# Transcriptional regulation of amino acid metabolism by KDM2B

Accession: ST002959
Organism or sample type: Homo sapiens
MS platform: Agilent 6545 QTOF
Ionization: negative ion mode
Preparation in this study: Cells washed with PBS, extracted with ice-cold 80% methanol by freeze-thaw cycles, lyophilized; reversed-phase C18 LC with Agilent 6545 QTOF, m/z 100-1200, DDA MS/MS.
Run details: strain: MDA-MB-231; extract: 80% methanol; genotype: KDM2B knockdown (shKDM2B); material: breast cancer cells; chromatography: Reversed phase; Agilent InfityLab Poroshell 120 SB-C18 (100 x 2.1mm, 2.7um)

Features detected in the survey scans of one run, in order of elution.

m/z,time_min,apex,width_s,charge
299.1868,14.05,1.0e5,6,1
416.9980,14.06,9.5e4,31,-
541.0301,14.06,7.9e4,50,-
269.1760,14.06,7.2e4,4,-
523.0009,14.07,1.6e5,98,-
555.0072,14.07,1.5e5,95,-
479.0330,14.07,9.5e4,7,-
525.0176,14.07,8.5e4,71,-
613.0318,14.07,4.8e4,13,-
179.0136,14.08,1.8e5,141,-
349.0560,14.08,6.8e4,40,-
607.0228,14.08,5.6e4,62,-
333.0379,14.08,5.4e4,6,-
365.0236,14.08,5.1e4,6,-
348.0600,14.08,4.3e4,88,-
257.0055,14.08,3.6e4,4,-
287.0394,14.09,4.1e4,4,-
447.0077,14.11,1.0e5,47,-
557.0246,14.11,8.2e4,135,-
559.0220,14.11,8.0e4,79,-
585.0183,14.11,7.7e4,75,-
599.0158,14.11,6.4e4,12,-
470.0975,14.11,4.4e4,3,-
339.2002,14.11,4.3e4,55,-
394.9950,14.11,7.1e4,19,-
603.0080,14.11,5.3e4,21,-
303.2179,14.11,3.7e4,11,-
314.9883,14.12,4.6e4,18,-
293.0455,14.12,3.6e4,6,-
429.0171,14.13,7.5e4,17,-
461.0233,14.13,7.0e4,3,-
396.9913,14.14,8.0e4,9,-
539.0153,14.14,5.9e4,5,-
265.1419,14.15,1.1e5,4,-
569.0239,14.17,1.9e5,94,1
346.1772,14.17,1.6e5,4,1
579.0287,14.17,1.4e5,106,-
451.0025,14.17,1.1e5,4,-
355.0000,14.17,1.0e5,11,-
457.0104,14.17,8.5e4,71,-
571.0407,14.17,6.5e4,86,-
613.0084,14.17,5.8e4,5,-
363.0062,14.17,5.4e4,17,-
627.0484,14.17,4.1e4,9,-
424.1188,14.18,2.7e5,4,1
551.0323,14.18,1.7e5,100,-
565.0496,14.18,1.3e5,54,-
553.0125,14.18,7.9e4,124,-
470.1245,14.18,7.7e4,3,-
511.0208,14.19,9.2e4,43,1
577.0314,14.19,7.9e4,7,-
599.0353,14.19,5.8e4,7,-
365.0047,14.19,4.9e4,15,-
495.0080,14.20,9.2e4,101,-
263.1649,14.20,7.9e4,4,-
360.9910,14.20,5.4e4,9,-
659.0331,14.20,4.5e4,29,-
597.0178,14.21,1.1e5,86,-
451.0388,14.21,9.3e4,3,-
285.2070,14.21,9.2e4,5,1
375.0067,14.21,7.0e4,19,-
647.0139,14.21,6.3e4,28,-
677.0248,14.21,3.9e4,57,-
164.8350,14.23,3.7e4,8,-
397.0108,14.24,5.6e4,12,-
333.0376,14.24,5.0e4,7,-
541.0299,14.25,7.7e4,13,-
435.1084,14.25,4.1e4,2,-
607.0607,14.26,5.9e4,5,-
301.1658,14.26,3.8e4,6,-
297.1166,14.27,2.1e5,6,1
545.0420,14.27,8.2e4,10,1
623.0355,14.27,5.1e4,25,-
621.0396,14.27,4.6e4,69,-
459.2028,14.27,4.0e4,3,-
531.0277,14.28,1.1e5,96,-
287.2232,14.28,1.0e5,5,1
643.0423,14.28,7.1e4,71,-
428.9983,14.28,7.1e4,34,-
103.0230,14.29,9.3e4,4,-
599.0161,14.29,5.6e4,6,-
160.9753,14.29,5.2e4,5,-
567.0079,14.30,8.0e4,16,1
613.0322,14.30,5.8e4,8,-
361.0101,14.30,5.6e4,28,-
293.0688,14.30,4.5e4,21,-
639.0285,14.30,4.5e4,8,-
453.2868,14.31,1.6e5,5,1
479.0147,14.31,1.0e5,26,-
392.9978,14.31,7.8e4,42,-
653.0468,14.31,3.9e4,26,-
709.0318,14.31,3.9e4,50,-
339.1632,14.32,1.2e5,11,1
419.0130,14.32,8.5e4,12,-
405.0164,14.33,1.1e5,49,-
615.0485,14.33,1.0e5,16,-
201.1491,14.34,2.5e5,5,1
595.0421,14.34,6.6e4,20,-
545.0056,14.34,6.4e4,6,-
575.0525,14.34,5.8e4,7,-
